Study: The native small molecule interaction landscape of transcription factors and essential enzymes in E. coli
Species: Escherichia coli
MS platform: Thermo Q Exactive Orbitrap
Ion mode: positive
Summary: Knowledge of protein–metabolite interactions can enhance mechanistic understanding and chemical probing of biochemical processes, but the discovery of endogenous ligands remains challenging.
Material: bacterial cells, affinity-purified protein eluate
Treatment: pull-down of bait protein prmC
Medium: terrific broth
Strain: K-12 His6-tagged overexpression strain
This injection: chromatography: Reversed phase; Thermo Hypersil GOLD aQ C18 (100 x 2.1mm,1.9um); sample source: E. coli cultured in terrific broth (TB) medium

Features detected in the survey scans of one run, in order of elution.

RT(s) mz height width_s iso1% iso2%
8 366.187 3.0e4 9 - -
9 117.986 2.4e4 10 - -
11 202.068 4.3e4 45 - -
16 329.246 2.7e4 12 - -
16 127.131 2.2e4 8 - -
17 167.992 1.7e4 8 - -
20 262.035 4.3e4 12 - -
21 279.172 4.9e4 32 - -
22 248.129 3.0e4 22 - -
24 246.077 2.9e4 13 - -
24 208.896 2.5e4 14 - -
25 1391.365 2.9e4 14 - -
26 233.022 3.8e4 19 - -
26 111.091 3.1e4 27 - -
27 238.244 3.9e4 14 - -
30 196.070 2.9e4 12 - -
30 128.143 2.3e4 8 - -
31 302.218 4.3e4 14 - -
31 162.906 3.6e4 19 - -
31 504.081 2.2e4 10 - -
33 248.128 4.3e4 24 - -
34 314.830 4.1e4 17 - -
34 378.100 3.3e4 8 - -
34 146.010 2.5e4 8 - -
36 229.121 3.1e4 19 - -
36 162.148 2.8e4 22 - -
36 220.042 2.1e4 9 - -
38 273.035 6.0e4 12 - -
39 203.243 6.4e4 21 - -
39 339.007 5.2e4 44 - -
40 305.099 5.2e4 14 - -
42 443.973 3.5e4 13 - -
43 182.897 3.4e4 5 - -
44 116.107 5.5e4 13 - -
48 403.980 4.9e4 14 - -
48 297.212 4.7e4 13 - -
48 350.158 4.4e4 10 - -
48 244.044 3.9e4 6 - -
48 261.162 3.3e4 6 - -
49 184.888 7.4e4 50 - -
49 144.138 4.1e4 6 - -
51 120.123 3.4e4 8 - -
74 239.126 9.1e4 6 - -
74 542.981 8.3e4 15 - -
74 120.940 7.2e4 6 - -
76 165.136 8.9e4 8 - -
76 224.086 8.6e4 26 - -
77 392.050 9.1e4 24 - -
78 537.981 7.2e4 12 - -
78 184.057 5.9e4 9 - -
83 606.020 6.9e4 7 - -
84 108.081 7.3e4 21 - -
85 118.259 5.6e4 19 - -
86 204.247 5.3e4 10 - -
87 363.183 9.4e4 23 - -
87 258.223 9.3e4 17 - -
89 282.044 7.6e4 30 - -
89 118.151 6.7e4 11 - -
89 553.129 5.5e4 15 - -
89 111.065 5.3e4 26 - -
90 260.063 9.0e4 22 - -
90 164.920 8.3e4 12 - -
90 1391.372 6.2e4 38 - -
90 118.225 5.3e4 10 - -
90 356.854 4.2e4 10 - -
91 319.189 7.0e4 22 - -
91 341.995 5.1e4 16 - -
91 258.216 5.1e4 17 - -
95 302.004 7.2e4 20 - -
96 531.147 6.5e4 21 - -
96 1158.718 5.4e4 17 - -
97 353.207 6.1e4 26 - -
97 118.092 4.1e4 12 - -
101 117.986 4.4e4 17 - -
106 560.015 4.6e4 6 - -
106 327.855 3.3e4 10 - -
106 1406.946 3.3e4 6 - -
107 826.736 5.5e4 9 - -
108 261.883 5.3e4 39 - -
108 132.138 4.9e4 21 - -
113 117.986 2.9e4 8 - -
115 392.829 3.7e4 11 - -
116 224.912 9.0e4 14 - -
116 262.042 5.9e4 32 - -
116 118.150 4.1e4 13 - -
116 145.930 3.4e4 18 - -
117 326.858 6.2e4 48 - -
119 568.782 7.2e4 26 - -
119 204.250 5.6e4 29 - -
119 502.837 4.8e4 13 - -
119 186.917 3.9e4 12 - -
120 306.857 7.5e4 37 - -
121 266.865 7.9e4 23 - -
121 312.890 6.9e4 23 - -
121 440.837 5.3e4 23 - -
121 134.117 3.3e4 33 - -
122 608.776 3.5e4 13 - -
124 451.988 7.2e4 14 - -
124 502.811 6.2e4 23 - -
124 430.006 4.1e4 15 - -
124 268.901 3.8e4 12 - -
125 418.855 8.0e4 23 - -
125 162.899 4.8e4 13 - -
125 396.873 3.8e4 20 - -
125 111.092 3.5e4 13 - -
125 293.243 3.3e4 19 - -
126 200.893 5.1e4 24 - -
126 579.933 4.7e4 36 - -
126 367.148 4.3e4 22 - -
128 203.243 9.5e4 17 - -
128 224.257 4.2e4 22 - -
128 473.969 4.2e4 31 - -
128 242.877 3.6e4 13 - -
129 202.216 4.8e4 68 - -
131 513.963 4.9e4 17 - -
131 674.746 4.0e4 20 - -
133 235.330 5.7e4 19 - -
133 217.084 5.0e4 24 - -
133 176.057 4.9e4 33 - -
133 303.103 4.6e4 6 - -
133 327.855 3.6e4 9 - -
134 132.138 4.6e4 18 - -
135 222.889 4.6e4 24 - -
138 198.039 4.8e4 19 - -
139 117.959 7.1e4 31 - -
139 242.028 6.7e4 33 - -
140 200.980 6.8e4 63 - -
142 260.885 6.1e4 41 - -
142 363.183 4.3e4 12 - -
142 592.801 3.9e4 17 - -
143 658.772 2.9e4 8 - -
145 255.219 4.6e4 14 - -
147 216.050 9.1e4 53 - -
148 154.922 7.7e4 31 - -
148 224.912 4.7e4 19 - -
148 338.009 4.1e4 10 - -
151 261.883 5.2e4 23 - -
151 252.926 3.7e4 14 - -
152 302.228 4.8e4 26 - -
153 220.894 6.3e4 18 - -
153 258.023 5.1e4 15 - -
154 218.045 4.8e4 50 - -
154 451.988 3.4e4 6 - -
154 118.259 2.3e4 10 - -
156 303.103 5.4e4 18 - -
157 115.964 8.8e4 102 - -
157 261.073 7.8e4 65 - -
160 279.084 7.1e4 56 - -
160 364.189 6.9e4 63 - -
160 238.244 4.5e4 21 - -
160 295.168 4.0e4 12 - -
160 195.066 3.9e4 35 - -
161 204.251 5.8e4 42 - -
162 160.133 9.1e4 73 - -
162 132.138 5.4e4 36 - -
162 233.043 4.8e4 35 - -
162 134.117 3.5e4 13 - -
163 146.153 5.4e4 27 - -
163 1391.369 4.3e4 8 - -
163 232.044 3.8e4 18 - -
165 293.172 8.9e4 100 - -
165 139.987 4.6e4 19 - -
165 326.858 3.6e4 17 - -
166 298.017 7.0e4 76 - -
166 338.009 4.4e4 15 - -
166 234.076 2.7e4 12 - -
167 116.962 9.6e4 85 - -
167 235.331 6.5e4 32 - -
167 263.069 4.1e4 22 - -
167 222.889 3.3e4 15 - -
169 186.221 7.4e4 69 - -
170 493.406 8.0e4 53 - -
171 294.170 3.7e4 12 - -
172 199.073 9.5e4 45 - -
172 159.149 4.6e4 69 - -
172 273.035 2.9e4 8 - -
174 241.231 4.9e4 8 - -
179 180.101 4.3e4 37 - -
180 203.242 9.0e4 13 - -
180 235.140 8.5e4 38 - -
180 144.138 6.1e4 93 - -
180 178.158 4.5e4 9 - -
183 302.228 4.7e4 13 - -
184 541.978 4.2e4 10 - -
187 235.143 6.6e4 9 - -
189 260.063 3.6e4 10 - -
190 224.257 3.8e4 37 - -
192 137.115 6.6e4 52 - -
192 117.986 3.1e4 55 - -
193 216.050 4.6e4 8 - -
197 158.985 5.9e4 73 - -
198 314.902 3.4e4 10 - -
201 132.138 6.7e4 42 - -
201 509.139 5.6e4 35 - -
201 240.221 3.9e4 19 - -
201 234.076 3.6e4 12 - -
202 187.113 4.4e4 19 - -
202 105.131 3.8e4 13 - -
203 180.101 4.5e4 23 - -
204 402.295 6.4e4 8 - -
206 226.904 6.4e4 35 - -
207 372.284 8.8e4 27 - -
207 192.052 6.1e4 90 - -
207 117.986 3.8e4 35 - -
208 235.144 8.7e4 9 - -
208 158.985 5.3e4 18 - -
210 204.247 4.2e4 18 - -
211 319.167 4.5e4 13 - -
213 155.117 5.3e4 19 - -
213 194.117 4.3e4 14 - -
213 118.151 3.6e4 15 - -
217 1391.373 5.0e4 12 - -
220 329.246 4.5e4 52 - -
220 298.017 4.0e4 8 - -
221 252.119 6.4e4 6 - -
221 204.251 5.7e4 42 - -
221 184.888 4.5e4 14 - -
222 314.902 4.4e4 10 - -
225 877.817 5.0e4 54 - -
226 603.952 4.7e4 23 - -
227 380.873 4.6e4 20 - -
227 240.221 4.5e4 26 - -
227 152.070 4.0e4 27 - -
227 238.247 3.6e4 12 - -
227 187.113 3.4e4 12 - -
229 509.140 6.4e4 92 - -
229 118.152 3.9e4 22 - -
229 118.259 3.9e4 41 - -
230 317.209 3.7e4 8 - -
231 118.094 3.8e4 15 - -
233 118.020 3.8e4 19 - -
234 375.266 4.8e4 15 - -
234 143.154 4.1e4 14 - -
236 877.818 4.6e4 8 - -
239 709.185 5.0e4 29 - -
240 329.245 4.1e4 11 - -
240 536.233 3.6e4 10 - -
240 181.130 3.5e4 10 - -
243 186.911 2.5e4 9 - -
244 364.187 6.6e4 22 - -
248 118.087 9.7e4 8 - -
248 118.259 4.3e4 40 - -
249 317.209 5.2e4 12 - -
250 381.190 6.4e4 10 - -
253 380.873 3.9e4 6 - -
256 575.111 8.0e4 89 - -
256 292.180 6.1e4 56 - -
257 459.110 4.0e4 15 - -
257 199.073 4.0e4 13 - -
258 265.136 9.7e4 20 - -
258 370.043 5.3e4 12 - -
258 192.174 3.7e4 17 - -
259 877.817 4.6e4 18 - -
261 364.187 6.4e4 10 - -
261 202.216 6.1e4 27 - -
261 143.154 4.2e4 9 - -
262 118.020 4.5e4 8 - -
262 470.151 4.3e4 9 - -
262 224.257 3.3e4 32 - -
263 295.237 7.7e4 14 - -
263 120.132 3.7e4 10 - -
265 286.248 6.8e4 10 - -
265 158.985 4.6e4 37 - -
265 139.987 4.1e4 14 - -
266 709.185 5.6e4 9 - -
266 302.034 4.6e4 9 - -
270 341.995 5.3e4 18 - -
270 132.138 4.7e4 15 - -
271 1391.374 6.8e4 54 - -
271 317.210 4.7e4 27 - -
271 419.118 3.9e4 9 - -
272 159.149 3.6e4 8 - -
273 137.115 6.2e4 31 - -
273 240.221 5.8e4 19 - -
275 877.818 4.8e4 10 - -
280 377.178 5.2e4 13 - -
281 531.148 8.0e4 91 - -
281 364.187 6.1e4 17 - -
281 404.179 6.0e4 29 - -
284 202.216 5.0e4 14 - -
284 240.221 4.7e4 8 - -
284 224.257 3.0e4 14 - -
285 459.110 6.2e4 23 - -
286 118.151 5.0e4 9 - -
288 525.082 6.0e4 15 - -
288 118.095 4.8e4 11 - -
289 181.130 4.6e4 17 - -
291 112.073 3.6e4 9 - -
293 204.250 8.1e4 19 - -
294 265.129 9.6e4 19 - -
294 341.996 5.1e4 19 - -
294 520.291 3.6e4 10 - -
298 192.174 9.6e4 8 - -
298 241.230 5.1e4 13 - -
299 186.221 6.1e4 46 - -
303 329.246 5.5e4 18 - -
305 877.818 5.6e4 46 - -
308 381.190 7.0e4 73 - -
308 152.070 6.4e4 25 - -
308 324.169 5.9e4 23 - -
312 240.221 5.4e4 34 - -
312 323.181 4.4e4 13 - -
313 118.225 4.6e4 13 - -
314 121.130 3.5e4 10 - -
316 292.180 7.4e4 95 - -
316 329.246 4.8e4 9 - -
316 241.230 4.7e4 10 - -
318 126.127 6.4e4 13 - -
319 536.233 9.4e4 29 - -
319 514.252 5.8e4 20 - -
321 377.178 5.5e4 25 - -
324 366.149 7.8e4 33 - -
324 137.115 6.5e4 15 - -
326 525.082 5.2e4 48 - -
327 204.251 8.4e4 29 - -
327 363.147 6.9e4 38 - -
327 121.130 3.5e4 13 - -
329 369.150 7.5e4 33 - -
329 105.131 3.4e4 14 - -
332 553.129 6.3e4 6 - -
333 208.938 7.6e4 38 - -
335 326.053 8.3e4 32 - -
335 509.140 5.9e4 25 - -
335 324.169 5.8e4 9 - -
335 126.127 4.9e4 19 - -
336 520.291 5.1e4 20 - -
336 453.227 4.7e4 11 - -
336 224.881 3.8e4 14 - -
337 203.242 7.8e4 33 - -
337 352.032 6.8e4 19 - -
338 392.024 8.4e4 23 - -
338 218.189 6.4e4 27 - -
338 364.186 5.6e4 19 - -
338 118.225 4.5e4 22 - -
341 497.989 7.8e4 11 - -
341 404.179 6.5e4 36 - -
342 157.988 4.7e4 25 - -
343 419.118 5.9e4 51 - -
343 531.147 5.9e4 34 - -
345 192.174 7.1e4 31 - -
345 553.129 5.8e4 18 - -
346 168.945 8.3e4 31 - -
346 164.143 7.1e4 47 - -
346 314.279 6.8e4 13 - -
349 432.017 8.0e4 22 - -
349 156.990 6.6e4 19 - -
350 341.995 7.3e4 44 - -
350 181.130 7.1e4 13 - -
350 186.221 5.7e4 27 - -
351 118.091 5.2e4 20 - -
352 255.219 5.5e4 24 - -
355 144.927 6.6e4 36 - -
355 180.101 4.9e4 36 - -
359 241.230 5.7e4 8 - -
361 342.197 7.6e4 25 - -
364 156.078 7.9e4 41 - -
364 459.110 6.5e4 55 - -
364 470.326 5.0e4 16 - -
365 1067.416 8.4e4 290 - -
365 146.153 4.4e4 14 - -
368 118.093 5.2e4 13 - -
369 386.373 9.7e4 6 - -
370 329.246 6.4e4 43 - -
374 324.169 7.0e4 13 - -
375 118.152 4.5e4 15 - -
378 180.101 3.9e4 11 - -
381 121.130 7.3e4 6 - -
383 246.068 5.2e4 10 - -
389 342.196 6.4e4 15 - -
389 292.180 5.7e4 7 - -
390 1067.416 8.8e4 12 - -
390 120.138 6.8e4 11 - -
390 202.216 5.9e4 17 - -
393 118.080 5.6e4 10 - -
394 121.130 6.6e4 11 - -
395 368.151 8.1e4 20 - -
395 152.070 7.7e4 15 - -
396 363.183 8.5e4 17 - -
398 470.326 5.2e4 11 - -
399 400.110 7.2e4 27 - -
403 164.143 8.1e4 11 - -
403 204.251 5.8e4 16 - -
406 397.110 5.8e4 10 - -
408 368.151 7.5e4 14 - -
409 180.101 7.9e4 20 - -
410 324.169 7.1e4 15 - -
412 255.219 8.6e4 9 - -
415 362.133 7.7e4 48 - -
416 363.131 7.9e4 37 - -
422 877.816 9.2e4 32 - -
424 180.101 8.6e4 17 - -
425 293.243 9.5e4 44 - -
427 545.433 7.7e4 7 - -
428 118.225 9.4e4 27 - -
431 181.131 9.6e4 42 - -
442 930.587 7.9e4 7 - -
444 258.216 9.6e4 11 - -
464 120.132 9.1e4 11 - -
470 378.127 9.4e4 18 - -
471 1377.091 8.3e4 8 - -
483 164.127 9.0e4 8 - -
500 504.390 9.1e4 5 - -
